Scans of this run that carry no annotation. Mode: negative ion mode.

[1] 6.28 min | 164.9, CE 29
59.9,"4.9" | 60.8,"10.5" | 70.7,"3.5" | 73.0,"3.1" | 73.8,"18.4" | 74.9,"15.3" | 75.9,"4.6" | 83.8,"7.2" | 84.9,"3.5" | 86.8,"18.8" | 91.8,"9.5" | 92.8,"45.8" | 99.2,"4.7" | 99.8,"23.2" | 100.8,"25.9" | 101.8,"13.6" | 102.8,"13.4" | 114.7,"4.4" | 117.9,"6.5" | 118.9,"5.1" | 120.9,"100.0" | 121.9,"3.1" | 128.9,"4.5" | 132.0,"13.0" | 132.9,"67.5" | 133.9,"11.2" | 135.0,"4.9" | 136.0,"21.8" | 136.9,"50.0" | 145.9,"4.8" | 146.8,"17.7" | 148.7,"27.5" | 149.9,"3.2" | 165.0,"25.1"

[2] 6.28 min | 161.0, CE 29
58.7,"14.3" | 70.8,"5.6" | 72.9,"15.2" | 80.7,"6.8" | 82.8,"9.7" | 84.8,"15.0" | 88.7,"36.6" | 96.9,"41.4" | 98.9,"10.4" | 100.8,"13.6" | 102.7,"3.5" | 112.8,"11.0" | 114.7,"10.3" | 115.8,"3.9" | 116.9,"43.4" | 128.9,"4.5" | 130.9,"100.0" | 132.8,"36.1" | 141.0,"3.6" | 143.0,"15.6" | 160.9,"15.8"

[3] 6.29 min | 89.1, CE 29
87.9,"6.6" | 88.8,"100.0"

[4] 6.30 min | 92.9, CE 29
71.9,"0.1" | 92.7,"100.0"

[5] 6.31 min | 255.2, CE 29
87.7,"1.2" | 128.9,"0.8" | 130.0,"1.4" | 134.5,"1.6" | 140.1,"3.0" | 148.0,"2.5" | 152.9,"0.8" | 159.9,"0.7" | 164.9,"4.6" | 165.9,"2.9" | 170.8,"2.7" | 173.1,"2.7" | 184.8,"1.8" | 190.6,"2.3" | 193.1,"3.7" | 195.0,"1.8" | 196.9,"2.4" | 198.0,"0.8" | 203.9,"1.9" | 208.1,"0.7" | 209.0,"0.9" | 210.9,"11.3" | 222.1,"1.0" | 223.1,"5.7" | 226.3,"1.1" | 234.2,"3.7" | 236.2,"4.2" | 237.1,"20.1" | 238.1,"4.5" | 239.9,"2.0" | 255.3,"100.0"

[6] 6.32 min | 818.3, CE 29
671.5,"46.5" | 697.6,"100.0" | 698.5,"17.2" | 741.6,"13.8" | 755.8,"3.9" | 756.5,"94.2"

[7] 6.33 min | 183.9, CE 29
68.9,"9.4" | 88.8,"39.5" | 89.9,"15.0" | 90.9,"12.7" | 91.8,"12.0" | 93.0,"16.8" | 101.0,"4.8" | 102.0,"10.5" | 110.0,"7.7" | 113.0,"4.7" | 114.9,"10.6" | 115.8,"7.6" | 119.8,"15.0" | 120.9,"18.3" | 121.8,"7.8" | 122.9,"8.3" | 124.0,"28.0" | 132.2,"8.2" | 133.0,"6.8" | 133.9,"6.9" | 134.8,"8.7" | 138.9,"21.1" | 139.7,"10.4" | 140.9,"5.4" | 145.0,"18.7" | 146.0,"38.4" | 147.0,"23.5" | 150.4,"6.2" | 153.0,"24.0" | 153.7,"14.6" | 154.9,"9.7" | 156.2,"4.7" | 163.9,"15.7" | 165.0,"94.8" | 165.9,"100.0" | 170.9,"8.0"

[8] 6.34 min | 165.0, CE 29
59.8,"7.0" | 60.8,"16.5" | 70.9,"7.0" | 73.0,"7.4" | 73.9,"32.7" | 74.8,"17.5" | 83.9,"17.2" | 84.8,"4.8" | 86.7,"37.2" | 88.0,"5.6" | 90.8,"8.3" | 91.9,"13.7" | 92.9,"63.2" | 98.8,"4.9" | 99.9,"30.2" | 100.8,"55.2" | 101.9,"14.1" | 102.9,"14.0" | 105.8,"5.5" | 114.7,"8.6" | 117.9,"8.7" | 118.9,"10.7" | 120.1,"6.1" | 120.8,"48.5" | 122.0,"6.5" | 132.2,"23.2" | 132.9,"100.0" | 133.9,"23.9" | 135.0,"10.6" | 135.9,"19.0" | 136.9,"87.5" | 145.1,"5.0" | 146.1,"9.5" | 146.9,"23.3" | 148.9,"27.7" | 165.1,"21.0"

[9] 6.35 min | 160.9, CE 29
58.8,"11.5" | 70.8,"5.6" | 72.8,"26.7" | 80.8,"4.1" | 82.8,"6.0" | 84.8,"16.8" | 86.9,"5.9" | 88.8,"44.1" | 96.9,"37.2" | 98.9,"10.8" | 100.7,"16.1" | 102.8,"5.2" | 112.9,"11.9" | 114.7,"11.8" | 115.8,"5.9" | 116.9,"31.7" | 128.9,"5.1" | 130.8,"100.0" | 132.8,"57.3" | 140.9,"3.8" | 142.8,"24.1" | 161.0,"15.4"

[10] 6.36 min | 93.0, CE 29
72.9,"0.1" | 89.9,"0.1" | 92.8,"100.0"

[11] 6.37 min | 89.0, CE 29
70.9,"0.4" | 88.7,"100.0"

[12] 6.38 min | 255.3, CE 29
78.7,"2.4" | 88.8,"5.1" | 97.0,"1.0" | 101.0,"1.4" | 112.7,"1.1" | 125.0,"1.9" | 142.0,"1.3" | 144.9,"1.9" | 148.0,"1.5" | 149.1,"0.9" | 149.7,"1.0" | 157.2,"1.4" | 160.7,"2.2" | 165.1,"1.1" | 165.9,"1.9" | 172.0,"1.4" | 193.0,"1.9" | 207.0,"2.7" | 210.9,"12.5" | 211.8,"2.2" | 214.8,"1.6" | 219.1,"1.5" | 223.0,"0.9" | 223.9,"4.7" | 225.0,"1.1" | 234.5,"3.2" | 235.5,"4.9" | 236.4,"8.0" | 237.1,"27.0" | 237.8,"2.4" | 240.3,"3.1" | 241.1,"0.9" | 255.3,"100.0"

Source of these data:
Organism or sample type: Nicotiana tabacum
Preparation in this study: Lyophilized leaf (6 mg) extracted in methanol with recovery standards on a MicroLab STAR system; split for LC and GC. LC-MS on Thermo LTQ in positive and negative ion modes.
Sample: method: LC-MS negative ion mode, Thermo LTQ; material: leaf; strain: White Burley
Title: M-CMV infected Nicotiana tabacum
Accession: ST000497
